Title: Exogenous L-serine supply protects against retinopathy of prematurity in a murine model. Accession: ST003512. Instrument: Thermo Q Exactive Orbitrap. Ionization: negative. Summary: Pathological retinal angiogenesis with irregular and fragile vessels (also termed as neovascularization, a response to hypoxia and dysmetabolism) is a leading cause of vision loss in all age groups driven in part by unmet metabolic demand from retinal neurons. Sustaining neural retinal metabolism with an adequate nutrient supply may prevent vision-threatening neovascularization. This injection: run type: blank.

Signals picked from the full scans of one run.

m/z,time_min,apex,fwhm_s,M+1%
303.0821,12.50,1.1e4,10,-
434.8627,12.50,1.0e4,21,-
515.1523,12.50,8.0e3,18,-
149.0452,12.50,7.4e3,13,-
352.8599,12.50,7.2e3,22,-
306.9156,12.50,6.4e3,25,-
372.8340,12.50,6.2e3,24,-
414.8443,12.50,6.0e3,14,-
285.0716,12.50,5.7e3,7,-
161.0450,12.50,5.6e3,15,-
394.8451,12.52,3.1e4,17,-
409.1441,12.52,2.7e4,24,22
274.8710,12.52,2.6e4,25,-
292.9223,12.52,2.0e4,18,-
198.9819,12.52,1.9e4,28,-
158.9239,12.52,1.7e4,22,-
396.8525,12.52,1.5e4,28,-
256.9090,12.52,1.5e4,21,-
149.0076,12.52,1.3e4,36,-
392.8561,12.52,1.3e4,21,-
316.8757,12.52,1.2e4,24,-
237.9009,12.52,1.1e4,21,-
412.8809,12.52,1.1e4,21,-
476.8189,12.52,1.0e4,22,-
501.1368,12.52,9.5e3,21,-
395.1285,12.52,9.0e3,24,-
332.8891,12.52,6.7e3,22,-
436.8265,12.52,6.7e3,20,-
456.8446,12.52,6.6e3,24,-
434.8121,12.52,6.6e3,14,-
350.8903,12.52,6.2e3,22,-
474.8296,12.52,5.9e3,25,-
534.8031,12.52,5.7e3,14,-
352.8885,12.52,5.7e3,7,-
474.8113,12.52,5.5e3,8,-
574.7958,12.52,5.1e3,13,-
423.1599,12.55,2.6e4,21,20
437.1753,12.55,2.0e4,22,-
82.9529,12.55,1.8e4,29,-
152.9256,12.55,1.7e4,33,-
96.9506,12.55,1.5e4,18,-
285.0190,12.55,1.2e4,29,-
416.8270,12.55,1.2e4,24,-
299.1475,12.55,1.0e4,39,-
278.9485,12.55,8.9e3,22,-
372.8816,12.55,7.1e3,28,-
313.0028,12.55,6.2e3,16,-
294.9045,12.55,6.2e3,28,-
209.0289,12.57,2.3e4,28,-
78.9453,12.57,1.1e4,22,-
111.0073,12.57,5.3e3,40,-
150.0657,12.59,3.2e4,18,-
82.0397,12.59,3.0e4,35,-
108.0189,12.59,2.9e4,14,-
189.0767,12.59,2.6e4,18,-
123.0549,12.59,2.5e4,24,-
175.0611,12.59,2.5e4,23,-
172.0614,12.59,2.3e4,14,-
162.0657,12.59,2.3e4,18,-
149.0454,12.59,2.1e4,18,-
160.0501,12.59,2.1e4,11,-
190.0719,12.59,2.1e4,19,-
158.0457,12.59,2.0e4,7,-
177.0766,12.59,2.0e4,23,-
187.0611,12.59,2.0e4,22,-
124.0501,12.59,2.0e4,18,-
95.0238,12.59,1.9e4,19,-
146.0708,12.59,1.8e4,15,-
161.0454,12.59,1.7e4,20,-
116.0239,12.59,1.7e4,14,-
202.0719,12.59,1.7e4,19,-
198.0771,12.59,1.6e4,19,-
213.0880,12.59,1.6e4,14,-
216.0876,12.59,1.5e4,18,-
144.0551,12.59,1.5e4,16,-
188.0563,12.59,1.5e4,18,-
161.0817,12.59,1.4e4,14,-
117.0192,12.59,1.4e4,21,-
121.0392,12.59,1.4e4,23,-
146.0345,12.59,1.4e4,20,-
184.0614,12.59,1.3e4,22,-
160.0613,12.59,1.3e4,7,-
173.0454,12.59,1.2e4,16,-
201.0768,12.59,1.2e4,19,-
210.0770,12.59,1.2e4,19,-
133.0392,12.59,1.1e4,21,-
183.0661,12.59,1.1e4,17,-
119.0235,12.59,1.1e4,24,-
214.0719,12.59,1.1e4,18,-
166.0606,12.59,1.1e4,14,-
200.0926,12.59,1.1e4,29,-
225.0880,12.59,1.0e4,14,-
191.0923,12.59,1.0e4,29,-
204.0876,12.59,1.0e4,18,-
142.0396,12.59,9.8e3,12,-
111.0549,12.59,9.8e3,37,-
174.0658,12.59,9.5e3,20,-
155.0348,12.59,9.5e3,10,-
156.0552,12.59,9.4e3,41,-
229.0831,12.59,9.3e3,6,-
